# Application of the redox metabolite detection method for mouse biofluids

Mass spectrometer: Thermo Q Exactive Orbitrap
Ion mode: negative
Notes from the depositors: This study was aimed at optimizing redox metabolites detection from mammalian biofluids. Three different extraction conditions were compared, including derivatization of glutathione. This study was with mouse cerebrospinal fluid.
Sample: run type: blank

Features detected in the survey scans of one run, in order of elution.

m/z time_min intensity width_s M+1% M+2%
101.061 15.19 1.6e5 23 - -
154.948 15.19 1.6e5 136 - -
93.035 15.19 1.3e5 112 - -
122.968 15.19 9.8e4 172 - -
98.025 15.19 5.9e4 262 - -
395.970 15.22 3.6e4 3 - -
239.141 15.22 3.3e4 12 - -
93.019 15.22 3.3e4 20 - -
76.970 15.24 2.2e5 15 - -
114.937 15.24 7.1e4 6 - -
191.109 15.24 3.0e4 11 - -
169.125 15.27 4.0e4 175 - -
135.031 15.29 2.3e5 38 - -
95.981 15.29 1.3e5 62 - -
117.020 15.29 1.2e5 75 - -
235.172 15.29 1.0e5 299 - -
113.025 15.29 2.8e4 103 - -
185.156 15.32 9.7e4 265 - -
114.936 15.32 8.4e4 5 - -
396.962 15.32 7.0e4 3 - -
306.986 15.32 5.7e4 3 - -
171.068 15.32 4.7e4 359 - -
165.020 15.34 4.0e5 193 - -
166.055 15.34 1.3e5 47 - -
182.011 15.34 6.5e4 345 - -
170.998 15.34 3.8e4 8 - -
306.987 15.37 7.7e4 3 - -
128.998 15.39 1.7e5 26 - -
116.929 15.44 1.1e5 112 - -
73.030 15.44 8.9e4 112 - -
76.970 15.47 2.2e5 97 - -
87.046 15.47 1.6e5 112 - -
114.937 15.47 9.0e4 18 - -
93.019 15.47 3.4e4 12 - -
100.986 15.49 1.9e5 62 - -
129.056 15.49 1.1e5 112 - -
396.963 15.49 3.7e4 3 - -
169.099 15.49 3.1e4 59 - -
92.022 15.57 5.5e4 208 - -
96.985 15.57 2.9e4 92 - -
156.944 15.59 1.1e5 39 - -
177.093 15.59 9.3e4 310 - -
414.848 15.59 4.1e4 49 29 -
121.030 15.62 3.8e5 11 - -
128.998 15.62 1.5e5 17 - -
334.898 15.62 2.8e4 3 - -
102.057 15.69 9.7e4 128 - -
183.104 15.69 5.1e4 192 - -
158.128 15.72 8.7e4 243 - -
394.970 15.74 3.6e5 7 16 -
94.994 15.74 3.1e5 24 - -
133.088 15.74 9.7e4 216 - -
145.124 15.74 4.9e4 297 - -
166.041 15.74 4.2e4 146 - -
115.041 15.77 1.5e5 42 - -
166.055 15.77 1.1e5 59 - -
96.978 15.77 6.9e4 5 - -
94.979 15.77 5.9e4 6 - -
101.061 15.79 1.6e5 29 - -
120.973 15.79 9.4e4 81 - -
328.927 15.82 2.6e5 349 18 -
406.905 15.82 1.5e5 280 - -
197.988 15.82 1.1e5 345 - -
233.156 15.85 1.5e5 299 - -
151.041 15.85 1.3e5 243 - -
250.146 15.85 7.7e4 53 - -
121.030 15.87 3.9e5 27 - -
89.025 15.87 2.3e5 45 - -
283.266 15.87 1.7e5 3 - -
157.088 15.87 9.9e4 130 - -
199.135 15.87 2.9e4 101 - -
94.994 15.90 3.5e5 6 - -
135.031 15.90 2.3e5 21 - -
115.040 15.90 1.4e5 18 - -
80.966 15.90 1.1e5 133 - -
105.020 15.90 9.1e4 113 - -
96.978 15.90 8.4e4 6 - -
74.991 15.90 7.0e4 178 - -
135.046 15.90 5.9e4 161 - -
134.048 15.90 4.6e4 24 - -
93.020 15.90 3.2e4 18 - -
128.997 15.92 1.7e5 109 - -
185.083 15.95 3.9e4 125 - -
93.019 15.95 3.5e4 9 - -
94.993 15.97 2.9e5 5 - -
149.011 15.97 3.4e4 182 - -
150.003 16.00 4.2e4 330 - -
96.978 16.05 7.7e4 11 - -
94.993 16.07 3.2e5 6 - -
90.972 16.07 1.3e5 18 - -
395.970 16.07 3.9e4 3 - -
213.145 16.07 3.1e4 133 - -
133.945 16.10 1.5e5 11 - -
149.098 16.15 4.3e4 170 - -
123.057 16.15 3.0e4 84 - -
94.993 16.17 3.2e5 8 - -
88.004 16.17 8.1e4 231 - -
213.188 16.17 6.9e4 329 - -
133.945 16.20 1.5e5 47 - -
90.972 16.20 1.3e5 6 - -
115.077 16.22 3.8e5 14 - -
96.978 16.22 7.9e4 8 - -
159.067 16.25 3.0e4 36 - -
100.986 16.27 2.0e5 27 - -
135.030 16.30 2.3e5 33 - -
115.077 16.32 3.9e5 17 - -
121.030 16.32 3.6e5 12 - -
90.972 16.35 1.5e5 29 - -
162.961 16.40 1.1e5 173 - -
94.993 16.42 3.5e5 21 - -
93.019 16.42 3.9e4 6 - -
279.234 16.45 2.3e5 2 - -
135.971 16.55 3.2e5 12 - -
96.978 16.55 7.6e4 20 - -
94.978 16.55 3.9e4 5 - -
165.041 16.60 3.0e5 87 - -
185.113 16.60 1.8e5 327 - -
129.093 16.60 1.7e5 71 - -
120.973 16.60 9.9e4 50 - -
143.072 16.60 8.7e4 112 - -
182.965 16.60 4.5e4 134 - -
159.103 16.62 3.0e4 32 - -
223.135 16.67 3.2e4 17 - -
96.978 16.70 6.4e4 11 - -
371.069 16.70 5.3e4 263 - -
154.961 16.73 1.1e5 149 - -
121.030 16.75 3.7e5 9 - -
298.048 16.75 3.3e4 6 - -
114.937 16.78 1.0e5 27 - -
313.932 16.78 4.0e4 29 - -
135.972 16.80 3.2e5 8 - -
117.020 16.80 1.4e5 77 - -
90.972 16.83 1.4e5 9 - -
93.019 16.85 3.9e4 23 - -
135.030 16.88 2.1e5 17 - -
146.026 16.88 4.9e4 291 - -
123.903 16.90 6.5e4 125 - -
128.036 16.93 1.5e5 112 - -
294.180 16.95 3.3e4 8 - -
74.994 16.95 2.9e4 130 - -
222.916 16.98 1.2e5 160 - -
84.009 16.98 6.7e4 207 - -
166.055 17.00 6.5e4 30 - -
101.061 17.03 1.5e5 12 - -
330.923 17.05 2.9e4 45 - -
95.980 17.05 1.0e5 18 - -
135.971 17.08 3.0e5 17 - -
115.040 17.08 1.4e5 11 - -
129.056 17.08 1.0e5 38 - -
354.881 17.08 7.5e4 281 - -
394.966 17.10 1.4e5 8 16 10
90.972 17.10 1.5e5 21 - -
138.020 17.10 9.7e4 109 - -
114.937 17.13 8.8e4 15 - -
180.959 17.13 4.6e4 95 - -
94.993 17.15 3.6e5 12 - -
89.025 17.15 2.2e5 14 - -
135.030 17.15 2.0e5 12 - -
117.056 17.15 3.2e4 139 - -
115.077 17.18 4.1e5 17 - -
87.045 17.18 1.4e5 23 - -
170.029 17.18 3.7e4 231 - -
93.019 17.18 3.1e4 17 - -
167.038 17.18 2.9e4 17 - -
121.030 17.20 3.8e5 29 - -
129.093 17.20 1.8e5 103 - -
118.042 17.20 7.3e4 353 - -
159.067 17.23 2.8e4 63 - -
94.993 17.25 3.9e5 9 - -
89.025 17.25 2.4e5 8 - -
135.030 17.25 2.3e5 26 - -
128.036 17.25 1.4e5 21 - -
80.965 17.28 1.0e5 20 - -
114.937 17.28 7.8e4 8 - -
96.978 17.28 6.6e4 6 - -
223.135 17.30 2.8e4 5 - -
116.929 17.33 9.4e4 115 - -
336.869 17.35 4.6e4 128 - -
128.036 17.38 1.6e5 47 - -
156.944 17.38 1.5e5 110 - -
115.040 17.38 1.3e5 26 - -
93.035 17.38 1.3e5 20 - -
80.965 17.38 1.0e5 32 - -
140.979 17.38 1.0e5 216 - -
110.025 17.38 7.9e4 269 - -
121.030 17.43 3.7e5 12 - -
115.077 17.43 3.6e5 6 - -
101.061 17.43 1.5e5 17 - -
140.966 17.53 3.6e4 91 - -
94.993 17.58 3.7e5 12 - -
185.119 17.58 4.0e4 122 - -
115.077 17.61 3.6e5 6 - -
89.025 17.61 2.1e5 20 - -
101.061 17.61 1.7e5 24 - -
87.009 17.61 7.1e4 216 - -
93.019 17.61 3.8e4 24 - -
116.935 17.63 5.7e4 275 - -
114.937 17.66 1.0e5 23 - -
158.910 17.66 3.2e4 24 - -
135.972 17.68 2.8e5 21 - -
